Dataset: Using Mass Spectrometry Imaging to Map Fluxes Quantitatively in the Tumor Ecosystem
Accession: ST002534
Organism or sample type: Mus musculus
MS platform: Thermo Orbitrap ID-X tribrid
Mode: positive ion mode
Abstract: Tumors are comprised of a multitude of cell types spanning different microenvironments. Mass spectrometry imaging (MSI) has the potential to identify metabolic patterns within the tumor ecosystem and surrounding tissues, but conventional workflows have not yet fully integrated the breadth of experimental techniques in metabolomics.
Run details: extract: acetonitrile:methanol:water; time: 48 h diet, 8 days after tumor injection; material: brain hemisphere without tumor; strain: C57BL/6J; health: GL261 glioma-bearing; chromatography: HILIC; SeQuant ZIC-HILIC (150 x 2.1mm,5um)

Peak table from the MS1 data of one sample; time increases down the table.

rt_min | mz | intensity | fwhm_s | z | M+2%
1.82 | 158.154 | 1.1e4 | 17 | - | -
1.82 | 151.061 | 9.7e3 | 20 | - | -
1.82 | 110.060 | 8.0e3 | 18 | - | -
1.82 | 134.081 | 7.0e3 | 15 | - | -
1.82 | 166.086 | 6.7e3 | 28 | - | -
1.82 | 139.123 | 6.0e3 | 20 | - | -
1.82 | 112.050 | 5.6e3 | 15 | - | -
1.82 | 194.117 | 4.1e3 | 42 | - | -
1.85 | 105.045 | 6.3e4 | 85 | - | -
1.85 | 206.139 | 6.1e4 | 5 | - | -
1.85 | 173.478 | 5.7e4 | 17 | - | -
1.85 | 136.062 | 4.8e4 | 7 | - | -
1.85 | 150.055 | 4.3e4 | 5 | - | -
1.85 | 636.166 | 4.2e4 | 7 | - | -
1.85 | 215.139 | 3.1e4 | 5 | - | -
1.85 | 144.066 | 2.8e4 | 13 | - | -
1.85 | 125.060 | 2.6e4 | 5 | - | -
1.85 | 93.045 | 2.5e4 | 7 | - | -
1.85 | 360.275 | 2.5e4 | 5 | - | -
1.85 | 202.180 | 2.5e4 | 23 | - | -
1.85 | 86.096 | 2.2e4 | 7 | - | -
1.85 | 170.118 | 1.9e4 | 9 | - | -
1.85 | 302.305 | 1.9e4 | 5 | - | -
1.85 | 83.060 | 1.8e4 | 7 | - | -
1.85 | 120.081 | 1.1e4 | 5 | - | -
1.85 | 125.071 | 1.0e4 | 15 | - | -
1.85 | 86.060 | 8.0e3 | 15 | - | -
1.85 | 478.324 | 8.0e3 | 13 | - | -
1.85 | 110.071 | 7.7e3 | 15 | - | -
1.85 | 132.102 | 7.6e3 | 37 | - | -
1.85 | 92.032 | 7.5e3 | 20 | - | -
1.85 | 193.133 | 6.0e3 | 37 | - | -
1.85 | 127.087 | 5.6e3 | 15 | - | -
1.85 | 257.149 | 5.6e3 | 24 | - | -
1.85 | 313.176 | 5.1e3 | 28 | - | -
1.85 | 174.076 | 4.6e3 | 11 | - | -
1.85 | 109.076 | 4.2e3 | 28 | - | -
1.85 | 101.060 | 3.9e3 | 23 | - | -
1.88 | 657.235 | 5.7e4 | 5 | 1 | -
1.88 | 171.029 | 5.4e4 | 5 | - | -
1.88 | 408.287 | 4.6e4 | 7 | - | -
1.88 | 550.629 | 4.0e4 | 13 | 1 | -
1.88 | 182.048 | 1.8e4 | 5 | - | -
1.88 | 116.071 | 1.4e4 | 23 | - | -
1.88 | 118.086 | 1.2e4 | 30 | - | -
1.88 | 264.269 | 1.2e4 | 7 | - | -
1.88 | 87.044 | 5.5e3 | 32 | - | -
1.88 | 117.032 | 5.1e3 | 51 | - | -
1.88 | 100.112 | 4.9e3 | 26 | - | -
1.91 | 382.272 | 3.7e4 | 9 | - | -
1.91 | 127.073 | 2.5e4 | 9 | - | -
1.91 | 414.333 | 1.2e4 | 11 | - | -
1.91 | 108.068 | 6.7e3 | 45 | - | -
1.91 | 195.977 | 5.6e3 | 7 | - | -
1.91 | 132.065 | 3.7e3 | 20 | - | -
1.94 | 202.104 | 3.3e4 | 7 | - | -
1.94 | 181.064 | 1.4e4 | 5 | - | -
1.94 | 88.112 | 1.1e4 | 11 | - | -
1.94 | 95.060 | 9.0e3 | 14 | - | -
1.94 | 124.076 | 6.0e3 | 26 | - | -
1.94 | 80.037 | 5.1e3 | 40 | - | -
1.94 | 680.480 | 3.5e3 | 29 | - | -
1.97 | 90.055 | 4.7e4 | 11 | - | -
1.97 | 212.092 | 3.9e4 | 13 | - | -
1.97 | 318.135 | 2.5e4 | 13 | 1 | -
1.97 | 324.092 | 2.3e4 | 9 | - | -
1.97 | 246.114 | 1.0e4 | 11 | - | -
1.97 | 174.112 | 7.9e3 | 11 | - | -
1.97 | 89.060 | 7.9e3 | 7 | - | -
1.97 | 311.127 | 7.5e3 | 9 | - | -
1.97 | 103.075 | 7.4e3 | 20 | - | -
1.97 | 80.045 | 7.3e3 | 18 | - | -
1.97 | 90.055 | 7.1e3 | 48 | - | -
1.97 | 86.096 | 6.1e3 | 20 | - | -
1.97 | 112.050 | 5.8e3 | 7 | - | -
1.97 | 160.097 | 5.4e3 | 7 | - | -
1.97 | 317.139 | 4.8e3 | 13 | - | -
1.97 | 113.107 | 4.4e3 | 13 | - | -
1.97 | 112.076 | 4.1e3 | 31 | - | -
1.97 | 323.095 | 4.0e3 | 11 | - | -
1.97 | 140.082 | 3.2e3 | 18 | - | -
1.97 | 77.013 | 2.9e3 | 11 | - | -
2.00 | 221.114 | 1.3e4 | 9 | - | -
2.00 | 90.091 | 1.1e4 | 11 | - | -
2.00 | 83.060 | 9.7e3 | 7 | - | -
2.00 | 142.086 | 7.6e3 | 11 | - | -
2.00 | 838.562 | 7.4e3 | 9 | - | -
2.00 | 107.060 | 6.0e3 | 13 | - | -
2.00 | 242.096 | 5.9e3 | 9 | - | -
2.00 | 93.034 | 5.2e3 | 13 | - | -
2.00 | 104.107 | 4.9e3 | 9 | - | -
2.00 | 163.075 | 4.8e3 | 18 | - | -
2.00 | 402.068 | 3.6e3 | 7 | - | -
2.00 | 293.116 | 3.3e3 | 11 | - | -
2.00 | 175.108 | 3.1e3 | 18 | - | -
2.00 | 131.048 | 2.8e3 | 31 | - | -
2.00 | 663.454 | 2.7e3 | 29 | - | -
2.00 | 840.574 | 2.6e3 | 25 | - | -
2.03 | 136.062 | 5.6e4 | 11 | - | -
2.03 | 97.076 | 3.5e3 | 11 | - | -
2.03 | 126.091 | 2.6e3 | 25 | - | -
2.06 | 84.621 | 3.0e3 | 25 | - | -
2.06 | 296.258 | 2.6e3 | 14 | - | -
2.09 | 138.091 | 1.9e4 | 11 | - | -
2.09 | 252.109 | 1.9e4 | 13 | 1 | -
2.09 | 532.385 | 1.8e4 | 28 | 1 | -
2.09 | 171.074 | 1.0e4 | 16 | - | -
2.09 | 90.091 | 8.8e3 | 7 | - | -
2.09 | 123.100 | 8.0e3 | 13 | - | -
2.09 | 371.316 | 7.9e3 | 25 | - | -
2.09 | 195.123 | 6.7e3 | 13 | - | -
2.09 | 75.010 | 5.8e3 | 23 | - | -
2.09 | 708.489 | 4.3e3 | 16 | - | -
2.09 | 172.116 | 4.3e3 | 23 | - | -
2.09 | 319.284 | 4.2e3 | 20 | - | -
2.09 | 106.040 | 3.2e3 | 27 | - | -
2.09 | 756.590 | 3.0e3 | 29 | - | -
2.09 | 151.087 | 2.7e3 | 18 | - | -
2.09 | 298.114 | 2.7e3 | 11 | - | -
2.12 | 93.040 | 3.7e4 | 45 | - | -
2.12 | 488.358 | 1.9e4 | 24 | 1 | -
2.12 | 444.332 | 1.8e4 | 24 | 1 | -
2.12 | 203.085 | 1.6e4 | 33 | - | -
2.12 | 576.411 | 1.5e4 | 26 | 1 | -
2.12 | 620.437 | 1.2e4 | 16 | 1 | -
2.12 | 133.063 | 1.2e4 | 11 | - | -
2.12 | 95.060 | 1.1e4 | 14 | - | -
2.12 | 162.076 | 9.8e3 | 11 | - | -
2.12 | 93.045 | 9.5e3 | 9 | - | -
2.12 | 512.416 | 8.3e3 | 24 | - | -
2.12 | 380.337 | 7.6e3 | 18 | - | -
2.12 | 83.060 | 7.6e3 | 14 | - | -
2.12 | 116.037 | 6.6e3 | 18 | - | -
2.12 | 163.075 | 6.5e3 | 16 | - | -
2.12 | 74.096 | 6.4e3 | 29 | - | -
2.12 | 304.212 | 6.3e3 | 16 | - | -
2.12 | 113.107 | 6.2e3 | 9 | - | -
2.12 | 615.458 | 5.9e3 | 31 | - | -
2.12 | 87.044 | 5.2e3 | 18 | - | -
2.12 | 356.279 | 4.7e3 | 24 | - | -
2.12 | 99.055 | 4.7e3 | 22 | - | -
2.12 | 88.076 | 4.5e3 | 9 | - | -
2.12 | 797.589 | 3.8e3 | 9 | - | -
2.12 | 420.332 | 3.6e3 | 25 | - | -
2.12 | 779.577 | 3.4e3 | 20 | - | -
2.12 | 78.009 | 3.2e3 | 16 | - | -
2.12 | 103.956 | 3.1e3 | 13 | - | -
2.12 | 302.196 | 2.8e3 | 16 | - | -
2.12 | 540.447 | 2.5e3 | 14 | - | -
2.12 | 169.086 | 2.4e3 | 25 | - | -
2.15 | 141.066 | 1.5e4 | 22 | - | -
2.15 | 400.306 | 1.2e4 | 16 | 1 | -
2.15 | 228.196 | 9.9e3 | 27 | - | -
2.15 | 468.389 | 7.9e3 | 22 | 1 | -
2.15 | 118.065 | 7.1e3 | 27 | - | -
2.15 | 118.123 | 5.9e3 | 18 | - | -
2.15 | 91.054 | 5.5e3 | 18 | - | -
2.15 | 123.964 | 4.4e3 | 16 | - | -
2.15 | 198.185 | 3.9e3 | 13 | - | -
2.15 | 644.494 | 3.3e3 | 13 | - | -
2.15 | 149.023 | 3.2e3 | 16 | - | -
2.15 | 124.087 | 3.2e3 | 13 | - | -
2.15 | 146.081 | 3.0e3 | 27 | - | -
2.15 | 105.070 | 2.7e3 | 29 | - | -
2.15 | 152.057 | 2.6e3 | 27 | - | -
2.18 | 246.166 | 2.2e4 | 14 | - | -
2.18 | 116.143 | 1.1e4 | 13 | - | -
2.18 | 424.364 | 1.1e4 | 18 | - | -
2.18 | 205.118 | 1.0e4 | 18 | - | -
2.18 | 144.065 | 9.6e3 | 7 | - | -
2.18 | 338.342 | 9.4e3 | 25 | - | -
2.18 | 283.129 | 9.0e3 | 14 | - | -
2.18 | 112.051 | 8.2e3 | 11 | - | -
2.18 | 86.060 | 7.9e3 | 18 | - | -
2.18 | 556.442 | 5.7e3 | 25 | - | -
2.18 | 100.076 | 5.3e3 | 9 | - | -
2.18 | 363.310 | 4.7e3 | 18 | - | -
2.18 | 600.468 | 4.5e3 | 16 | - | -
2.18 | 188.037 | 3.5e3 | 11 | - | -
2.18 | 159.113 | 3.4e3 | 29 | - | -
2.18 | 383.217 | 3.4e3 | 24 | - | -
2.18 | 336.310 | 3.3e3 | 22 | - | -
2.18 | 103.131 | 3.1e3 | 31 | - | -
2.18 | 99.044 | 2.5e3 | 14 | - | -
2.21 | 114.055 | 6.8e3 | 5 | - | -
2.21 | 244.191 | 6.2e3 | 22 | - | -
2.21 | 664.463 | 5.8e3 | 33 | 1 | -
2.21 | 154.086 | 3.4e3 | 15 | - | -
2.21 | 110.060 | 2.6e3 | 20 | - | -
2.24 | 226.180 | 1.7e4 | 22 | 1 | -
2.24 | 232.150 | 3.8e3 | 13 | - | -
2.24 | 228.123 | 2.5e3 | 18 | - | -
2.27 | 203.085 | 1.4e4 | 15 | - | -
2.27 | 112.051 | 1.0e4 | 9 | - | -
2.27 | 93.045 | 1.0e4 | 15 | - | -
2.27 | 114.055 | 8.7e3 | 9 | - | -
2.27 | 132.102 | 8.4e3 | 20 | - | -
2.27 | 123.100 | 7.7e3 | 9 | - | -
2.27 | 80.045 | 7.6e3 | 11 | - | -
2.27 | 154.061 | 5.8e3 | 13 | - | -
